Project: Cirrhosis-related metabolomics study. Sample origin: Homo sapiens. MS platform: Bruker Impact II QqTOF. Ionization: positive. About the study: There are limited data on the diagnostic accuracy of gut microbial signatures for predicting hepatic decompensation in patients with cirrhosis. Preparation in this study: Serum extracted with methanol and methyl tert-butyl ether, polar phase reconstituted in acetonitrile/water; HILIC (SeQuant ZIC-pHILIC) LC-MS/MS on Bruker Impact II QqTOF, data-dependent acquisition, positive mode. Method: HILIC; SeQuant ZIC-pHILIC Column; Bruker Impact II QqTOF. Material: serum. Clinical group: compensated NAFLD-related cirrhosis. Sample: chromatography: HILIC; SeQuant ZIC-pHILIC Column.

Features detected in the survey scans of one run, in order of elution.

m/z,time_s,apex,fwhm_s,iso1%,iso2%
315.232,1195,6.9e2,5,-,-
132.102,1196,4.3e2,2,-,-
140.069,1197,8.1e2,23,-,-
305.966,1198,4.8e2,2,-,-
733.333,1199,5.2e2,5,-,-
329.211,1199,3.7e2,3,-,-
246.207,1199,8.8e2,20,-,-
173.986,1202,8.1e2,22,-,-
82.026,1203,1.2e3,5,-,-
132.103,1204,6.7e2,3,-,-
158.997,1208,7.8e2,10,-,-
116.986,1209,6.0e2,4,-,-
217.037,1209,5.5e2,6,-,-
172.990,1210,4.3e2,2,-,-
733.334,1211,4.6e2,7,-,-
177.008,1211,4.3e2,4,-,-
125.072,1212,6.8e2,11,-,-
73.065,1213,5.5e2,7,-,-
172.990,1214,5.7e2,3,-,-
246.207,1216,5.8e2,4,-,-
177.007,1218,4.6e2,3,-,-
125.072,1220,5.4e2,5,-,-
173.986,1221,7.0e2,6,-,-
311.200,1221,7.1e2,23,-,-
132.103,1221,4.3e2,3,-,-
217.038,1222,5.9e2,4,-,-
158.998,1223,5.1e2,4,-,-
305.967,1224,4.9e2,5,-,-
128.072,1224,4.6e2,2,-,-
329.213,1227,4.0e2,3,-,-
128.071,1228,4.7e2,4,-,-
173.985,1228,6.7e2,5,-,-
311.197,1228,5.6e2,5,-,-
73.065,1229,6.3e2,13,-,-
163.019,1233,6.1e2,13,-,-
125.072,1234,5.3e2,9,-,-
116.986,1234,6.5e2,13,-,-
246.206,1234,7.4e2,25,-,-
140.069,1235,9.2e2,22,-,-
305.966,1237,5.8e2,6,-,-
